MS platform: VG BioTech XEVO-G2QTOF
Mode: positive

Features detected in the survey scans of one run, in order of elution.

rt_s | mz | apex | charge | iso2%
725 | 254.148 | 2.0e2 | - | -
725 | 529.390 | 1.8e2 | 1 | -
725 | 565.156 | 1.8e2 | - | -
725 | 140.996 | 1.2e2 | - | -
725 | 794.529 | 1.1e2 | - | -
726 | 573.433 | 1.4e2 | - | -
726 | 379.143 | 1.4e2 | - | -
726 | 111.090 | 1.1e2 | - | -
726 | 129.064 | 1.7e2 | - | -
726 | 158.117 | 1.4e2 | - | -
726 | 441.324 | 1.3e2 | - | -
727 | 143.125 | 1.7e2 | - | -
727 | 351.203 | 1.5e2 | - | -
727 | 573.419 | 1.2e2 | - | -
727 | 170.095 | 1.2e2 | - | -
727 | 130.163 | 2.0e2 | - | -
727 | 139.991 | 1.1e2 | - | -
729 | 146.980 | 3.1e2 | - | -
729 | 231.099 | 2.2e2 | - | -
729 | 171.141 | 1.5e2 | - | -
729 | 472.436 | 1.4e2 | - | -
729 | 381.173 | 1.3e2 | - | -
730 | 138.992 | 2.6e2 | - | -
730 | 351.187 | 2.4e2 | - | -
730 | 428.388 | 2.1e2 | - | -
730 | 142.958 | 1.2e2 | - | -
730 | 195.123 | 1.1e2 | - | -
731 | 254.155 | 3.6e2 | - | -
731 | 171.148 | 3.2e2 | - | -
731 | 466.336 | 2.9e2 | - | -
731 | 125.087 | 1.5e2 | - | -
731 | 354.418 | 1.4e2 | - | -
732 | 236.962 | 2.6e2 | - | -
732 | 365.171 | 1.9e2 | - | -
732 | 525.230 | 1.6e2 | - | -
732 | 139.963 | 1.6e2 | - | -
732 | 234.965 | 4.0e2 | - | -
732 | 233.081 | 1.9e2 | - | -
732 | 369.205 | 1.1e2 | - | -
733 | 110.523 | 3.3e2 | - | -
733 | 142.098 | 2.2e2 | - | -
733 | 112.087 | 1.7e2 | - | -
733 | 223.992 | 1.6e2 | - | -
733 | 353.213 | 1.6e2 | - | -
733 | 381.166 | 1.5e2 | - | -
733 | 365.161 | 1.4e2 | - | -
733 | 189.957 | 1.4e2 | - | -
733 | 102.073 | 1.3e2 | - | -
733 | 279.099 | 1.2e2 | - | -
734 | 207.161 | 2.2e2 | - | -
734 | 494.810 | 1.5e2 | - | -
734 | 88.507 | 1.3e2 | - | -
734 | 186.980 | 1.9e2 | - | -
734 | 136.019 | 1.8e2 | - | -
734 | 494.814 | 1.4e2 | - | -
734 | 191.961 | 1.1e2 | - | -
735 | 254.151 | 1.6e2 | - | -
735 | 140.994 | 1.2e2 | - | -
735 | 335.197 | 3.2e2 | - | -
735 | 171.152 | 2.6e2 | - | -
735 | 354.408 | 1.4e2 | - | -
735 | 399.192 | 1.1e2 | - | -
735 | 282.912 | 1.1e2 | - | -
737 | 351.195 | 2.6e2 | - | -
737 | 154.990 | 1.9e2 | - | -
737 | 565.137 | 1.7e2 | - | -
737 | 111.093 | 1.1e2 | - | -
738 | 180.986 | 2.6e2 | - | -
738 | 182.961 | 1.4e2 | - | -
739 | 112.019 | 2.5e2 | - | -
739 | 182.192 | 1.2e2 | - | -
739 | 525.234 | 1.1e2 | - | -
739 | 279.097 | 1.1e2 | - | -
740 | 234.963 | 4.0e2 | - | -
740 | 289.147 | 2.3e2 | - | -
740 | 353.200 | 2.1e2 | - | -
740 | 170.097 | 1.6e2 | - | -
740 | 289.135 | 2.0e2 | - | -
740 | 353.208 | 1.6e2 | - | -
740 | 170.988 | 1.3e2 | - | -
741 | 102.091 | 1.8e2 | - | -
741 | 200.997 | 2.5e2 | - | -
742 | 367.186 | 2.1e2 | - | -
742 | 254.156 | 3.2e2 | - | -
742 | 231.101 | 2.3e2 | - | -
742 | 236.960 | 2.3e2 | - | -
742 | 109.021 | 2.2e2 | - | -
742 | 143.125 | 1.8e2 | - | -
743 | 98.515 | 1.2e2 | - | -
744 | 335.202 | 3.0e2 | - | -
744 | 363.158 | 2.0e2 | - | -
744 | 240.160 | 1.6e2 | - | -
744 | 187.125 | 1.5e2 | - | -
745 | 180.987 | 3.5e2 | - | -
745 | 170.983 | 1.3e2 | - | -
746 | 207.156 | 1.5e2 | - | -
746 | 111.091 | 1.4e2 | - | -
746 | 142.095 | 1.4e2 | - | -
746 | 88.074 | 1.3e2 | - | -
746 | 337.203 | 1.5e2 | - | -
747 | 354.404 | 1.8e2 | - | -
747 | 365.177 | 1.7e2 | - | -
748 | 236.142 | 3.7e2 | - | -
748 | 536.168 | 3.6e2 | 1 | 38
748 | 200.993 | 2.6e2 | - | -
748 | 525.224 | 1.7e2 | - | -
748 | 251.183 | 1.3e2 | - | -
748 | 565.163 | 1.1e2 | - | -
748 | 569.364 | 2.9e2 | - | -
748 | 367.192 | 2.6e2 | - | -
748 | 379.157 | 1.4e2 | - | -
748 | 182.962 | 1.1e2 | - | -
749 | 223.987 | 2.4e2 | - | -
749 | 252.216 | 1.5e2 | - | -
749 | 154.141 | 1.3e2 | - | -
749 | 179.062 | 1.1e2 | - | -
750 | 558.076 | 1.8e2 | - | -
751 | 180.991 | 3.2e2 | - | -
751 | 240.161 | 2.0e2 | - | -
751 | 171.149 | 2.7e2 | - | -
751 | 189.958 | 1.2e2 | - | -
752 | 154.990 | 1.1e2 | - | -
753 | 142.960 | 1.4e2 | - | -
753 | 337.219 | 1.4e2 | - | -
753 | 354.413 | 1.3e2 | - | -
753 | 86.078 | 1.2e2 | - | -
753 | 139.960 | 1.1e2 | - | -
754 | 236.146 | 2.4e2 | - | -
755 | 182.188 | 2.4e2 | - | -
755 | 536.153 | 1.8e2 | - | -
755 | 235.185 | 1.3e2 | - | -
755 | 109.021 | 2.7e2 | - | -
755 | 187.128 | 1.4e2 | - | -
755 | 182.193 | 1.3e2 | - | -
755 | 279.097 | 1.1e2 | - | -
756 | 225.167 | 2.0e2 | - | -
756 | 207.159 | 2.0e2 | - | -
756 | 233.081 | 1.5e2 | - | -
756 | 381.166 | 2.1e2 | - | -
756 | 111.093 | 1.6e2 | - | -
756 | 363.157 | 1.3e2 | - | -
757 | 182.964 | 1.3e2 | - | -
757 | 136.019 | 1.2e2 | - | -
757 | 236.972 | 1.1e2 | - | -
757 | 235.135 | 1.1e2 | - | -
757 | 254.154 | 3.7e2 | 1 | -
757 | 565.154 | 2.3e2 | - | -
757 | 353.211 | 1.5e2 | - | -
758 | 335.202 | 2.3e2 | - | -
758 | 337.215 | 1.3e2 | - | -
758 | 138.994 | 3.0e2 | - | -
758 | 170.984 | 1.3e2 | - | -
759 | 200.996 | 2.3e2 | - | -
759 | 233.075 | 1.2e2 | - | -
760 | 234.965 | 3.9e2 | - | -
760 | 235.180 | 2.3e2 | - | -
760 | 111.089 | 1.1e2 | - | -
760 | 116.106 | 1.1e2 | - | -
760 | 153.141 | 1.9e2 | - | -
762 | 153.136 | 2.0e2 | - | -
762 | 441.262 | 1.2e2 | - | -
763 | 279.092 | 1.5e2 | - | -
763 | 189.961 | 1.2e2 | - | -
764 | 180.990 | 3.4e2 | - | -
764 | 350.182 | 1.1e2 | - | -
764 | 112.087 | 2.2e2 | - | -
764 | 349.169 | 1.9e2 | - | -
765 | 236.961 | 3.8e2 | - | -
765 | 351.190 | 2.9e2 | - | -
765 | 146.982 | 2.5e2 | - | -
765 | 183.990 | 3.5e2 | - | -
765 | 245.117 | 3.3e2 | - | -
765 | 381.163 | 1.5e2 | - | -
766 | 144.988 | 2.7e2 | - | -
766 | 180.984 | 1.5e2 | - | -
767 | 137.964 | 4.1e2 | - | -
767 | 302.894 | 3.9e2 | - | -
767 | 190.977 | 3.2e2 | - | -
767 | 304.894 | 3.2e2 | - | -
770 | 201.978 | 2.4e2 | - | -
770 | 109.519 | 2.1e2 | - | -
770 | 113.515 | 1.3e2 | - | -
770 | 172.992 | 1.1e2 | - | -
770 | 160.986 | 2.7e2 | - | -
770 | 196.992 | 2.6e2 | - | -
770 | 256.919 | 2.3e2 | - | -
770 | 102.035 | 2.2e2 | - | -
771 | 231.947 | 1.8e2 | - | -
771 | 188.980 | 1.8e2 | - | -
771 | 166.954 | 1.8e2 | - | -
771 | 169.002 | 1.6e2 | - | -
772 | 181.978 | 2.5e2 | - | -
772 | 124.955 | 1.7e2 | - | -
772 | 242.982 | 3.1e2 | - | -
772 | 143.962 | 1.8e2 | - | -
772 | 148.063 | 1.7e2 | - | -
772 | 108.963 | 1.6e2 | - | -
772 | 151.982 | 1.2e2 | - | -
772 | 108.021 | 1.2e2 | - | -
772 | 125.965 | 2.7e2 | - | -
772 | 180.005 | 1.9e2 | - | -
772 | 137.961 | 1.8e2 | - | -
772 | 202.951 | 1.5e2 | - | -
772 | 302.907 | 1.4e2 | - | -
772 | 183.958 | 1.4e2 | - | -
772 | 153.007 | 1.4e2 | - | -
773 | 140.952 | 3.7e2 | - | -
773 | 199.987 | 2.6e2 | - | -
773 | 178.993 | 2.6e2 | - | -
773 | 98.511 | 2.2e2 | - | -
773 | 186.954 | 2.2e2 | - | -
773 | 200.973 | 2.0e2 | - | -
773 | 127.971 | 1.8e2 | - | -
773 | 158.000 | 3.1e2 | - | -
773 | 113.963 | 2.4e2 | - | -
774 | 109.023 | 1.8e2 | - | -
774 | 113.521 | 1.2e2 | - | -
774 | 154.963 | 2.9e2 | - | -
774 | 354.845 | 2.3e2 | - | -
774 | 112.516 | 2.0e2 | - | -
774 | 161.980 | 1.4e2 | - | -
775 | 201.977 | 2.8e2 | - | -
775 | 258.885 | 2.3e2 | - | -
775 | 257.911 | 1.2e2 | - | -
775 | 143.037 | 1.1e2 | - | -
775 | 199.975 | 3.1e2 | - | -
775 | 154.968 | 2.2e2 | - | -
775 | 149.929 | 1.3e2 | - | -
775 | 249.914 | 3.0e2 | - | -
775 | 356.842 | 1.9e2 | - | -
775 | 158.990 | 1.1e2 | - | -
776 | 137.964 | 2.1e2 | - | -
776 | 144.982 | 2.8e2 | - | -
776 | 253.908 | 2.7e2 | - | -
776 | 286.911 | 1.7e2 | - | -
776 | 160.979 | 1.5e2 | - | -
776 | 159.981 | 1.5e2 | - | -
776 | 190.955 | 1.4e2 | - | -
776 | 161.486 | 1.1e2 | - | -
776 | 243.882 | 1.1e2 | - | -
776 | 239.889 | 2.2e2 | - | -
776 | 149.991 | 3.2e2 | - | -
776 | 213.890 | 2.0e2 | - | -
776 | 125.965 | 1.7e2 | - | -
777 | 274.856 | 1.9e2 | - | -
777 | 158.005 | 1.6e2 | - | -
777 | 153.009 | 1.6e2 | - | -
777 | 146.982 | 1.8e2 | - | -
777 | 143.040 | 1.7e2 | - | -
777 | 131.532 | 1.5e2 | - | -
779 | 242.980 | 1.5e2 | - | -
780 | 127.970 | 2.6e2 | - | -
780 | 113.019 | 1.3e2 | - | -
780 | 168.966 | 1.1e2 | - | -
780 | 223.987 | 2.0e2 | - | -
780 | 170.468 | 1.5e2 | - | -
781 | 154.964 | 4.1e2 | - | -
781 | 109.021 | 3.0e2 | - | -
781 | 152.996 | 1.7e2 | - | -
782 | 202.953 | 3.9e2 | - | -
782 | 180.990 | 3.1e2 | - | -
782 | 140.996 | 2.6e2 | - | -
782 | 102.013 | 1.6e2 | - | -
782 | 202.950 | 3.8e2 | - | -
782 | 131.969 | 2.1e2 | - | -
783 | 219.927 | 1.5e2 | - | -
783 | 183.965 | 1.3e2 | - | -
783 | 130.006 | 1.1e2 | - | -
783 | 131.930 | 1.1e2 | - | -
784 | 147.971 | 2.8e2 | - | -
784 | 97.966 | 2.2e2 | - | -
784 | 112.517 | 1.8e2 | - | -
784 | 200.994 | 1.7e2 | - | -
784 | 111.970 | 1.6e2 | - | -
784 | 90.008 | 1.5e2 | - | -
785 | 143.961 | 2.8e2 | - | -
785 | 241.887 | 4.0e2 | - | -
785 | 183.989 | 3.1e2 | - | -
785 | 169.964 | 2.9e2 | - | -
785 | 111.984 | 2.4e2 | - | -
785 | 167.996 | 1.5e2 | - | -
785 | 170.964 | 1.2e2 | - | -
787 | 115.966 | 2.5e2 | - | -
787 | 196.991 | 1.1e2 | - | -
788 | 128.970 | 2.0e2 | - | -
788 | 176.970 | 1.1e2 | - | -
789 | 137.964 | 1.4e2 | - | -
789 | 139.987 | 1.3e2 | - | -
790 | 114.969 | 1.9e2 | - | -
790 | 208.946 | 1.5e2 | - | -
790 | 111.524 | 1.3e2 | - | -
791 | 154.967 | 3.9e2 | - | -
791 | 147.972 | 1.9e2 | - | -
791 | 287.889 | 1.5e2 | - | -
791 | 276.895 | 1.3e2 | - | -
791 | 155.990 | 1.3e2 | - | -
791 | 114.963 | 1.2e2 | - | -
793 | 135.946 | 1.6e2 | - | -
793 | 282.911 | 1.2e2 | - | -
793 | 170.466 | 1.1e2 | - | -
795 | 223.985 | 1.4e2 | - | -
795 | 200.992 | 1.2e2 | - | -
796 | 125.984 | 1.5e2 | - | -
796 | 149.957 | 1.1e2 | - | -
796 | 183.986 | 3.1e2 | - | -
796 | 275.891 | 2.0e2 | - | -
797 | 114.972 | 2.2e2 | - | -
797 | 96.960 | 3.4e2 | - | -
797 | 128.971 | 2.5e2 | - | -
797 | 141.982 | 1.6e2 | - | -
797 | 178.992 | 1.4e2 | - | -
797 | 303.893 | 1.4e2 | - | -
797 | 140.994 | 1.3e2 | - | -
798 | 202.945 | 1.9e2 | - | -
799 | 193.927 | 1.4e2 | - | -
799 | 227.979 | 1.1e2 | - | -
799 | 149.936 | 1.1e2 | - | -
799 | 241.882 | 2.7e2 | - | -
799 | 131.971 | 1.8e2 | - | -
799 | 131.928 | 1.2e2 | - | -
800 | 172.978 | 1.5e2 | - | -
800 | 187.958 | 1.5e2 | - | -
800 | 199.982 | 1.5e2 | - | -
800 | 107.949 | 1.2e2 | - | -
800 | 148.974 | 1.1e2 | - | -
800 | 112.955 | 1.5e2 | - | -
800 | 140.955 | 1.2e2 | - | -
800 | 217.949 | 1.1e2 | - | -
801 | 199.991 | 2.3e2 | - | -
803 | 183.990 | 2.0e2 | - | -
803 | 201.951 | 1.2e2 | - | -
804 | 96.963 | 2.4e2 | - | -
804 | 129.955 | 1.2e2 | - | -
804 | 158.000 | 1.1e2 | - | -
804 | 258.887 | 3.7e2 | - | -
804 | 154.965 | 1.5e2 | - | -
804 | 136.950 | 1.3e2 | - | -
805 | 186.984 | 2.5e2 | - | -
805 | 186.981 | 2.7e2 | - | -
805 | 114.966 | 1.3e2 | - | -
805 | 131.966 | 1.1e2 | - | -
806 | 241.885 | 2.8e2 | - | -
806 | 161.967 | 1.3e2 | - | -
806 | 200.972 | 1.2e2 | - | -
806 | 169.963 | 1.4e2 | - | -
807 | 263.861 | 1.3e2 | - | -
807 | 107.950 | 2.9e2 | - | -
807 | 139.988 | 1.1e2 | - | -
807 | 280.875 | 1.1e2 | - | -
808 | 199.986 | 3.1e2 | - | -
808 | 140.995 | 2.4e2 | - | -
808 | 303.885 | 2.6e2 | - | -
808 | 164.947 | 1.8e2 | - | -
808 | 184.961 | 1.8e2 | - | -
808 | 200.971 | 1.3e2 | - | -
809 | 187.962 | 3.3e2 | - | -
809 | 169.979 | 2.6e2 | - | -
809 | 114.972 | 1.2e2 | - | -
809 | 154.989 | 2.7e2 | - | -
809 | 183.986 | 2.5e2 | - | -
811 | 263.867 | 1.0e2 | - | -
812 | 117.936 | 3.4e2 | - | -
813 | 161.969 | 2.2e2 | - | -
813 | 258.882 | 3.2e2 | - | -
813 | 184.964 | 1.2e2 | - | -
813 | 180.994 | 1.1e2 | - | -
814 | 199.991 | 2.3e2 | - | -
814 | 139.987 | 1.3e2 | - | -
814 | 126.955 | 1.1e2 | - | -
815 | 117.932 | 3.0e2 | - | -
815 | 275.889 | 1.5e2 | - | -
816 | 263.862 | 1.5e2 | - | -
817 | 140.996 | 2.4e2 | - | -
817 | 153.961 | 1.2e2 | - | -
817 | 145.957 | 2.5e2 | - | -
817 | 89.939 | 1.7e2 | - | -
817 | 187.970 | 1.2e2 | - | -
817 | 172.957 | 1.1e2 | - | -
819 | 146.936 | 2.6e2 | - | -
819 | 276.895 | 1.7e2 | - | -
820 | 303.882 | 1.3e2 | - | -
820 | 172.978 | 2.4e2 | - | -
820 | 96.963 | 1.7e2 | - | -
820 | 275.891 | 1.3e2 | - | -
821 | 128.970 | 1.4e2 | - | -
821 | 97.968 | 3.7e2 | - | -
821 | 263.866 | 1.2e2 | - | -
822 | 107.950 | 3.3e2 | - | -
823 | 164.950 | 2.0e2 | - | -
823 | 117.934 | 3.6e2 | - | -
823 | 131.928 | 1.4e2 | - | -
824 | 258.883 | 2.8e2 | - | -
824 | 145.953 | 2.1e2 | - | -
824 | 258.889 | 2.8e2 | - | -
825 | 140.992 | 1.2e2 | - | -
825 | 184.961 | 1.5e2 | - | -
825 | 182.962 | 2.2e2 | - | -
826 | 276.898 | 1.4e2 | - | -
826 | 97.967 | 3.3e2 | - | -
826 | 128.972 | 1.1e2 | - | -
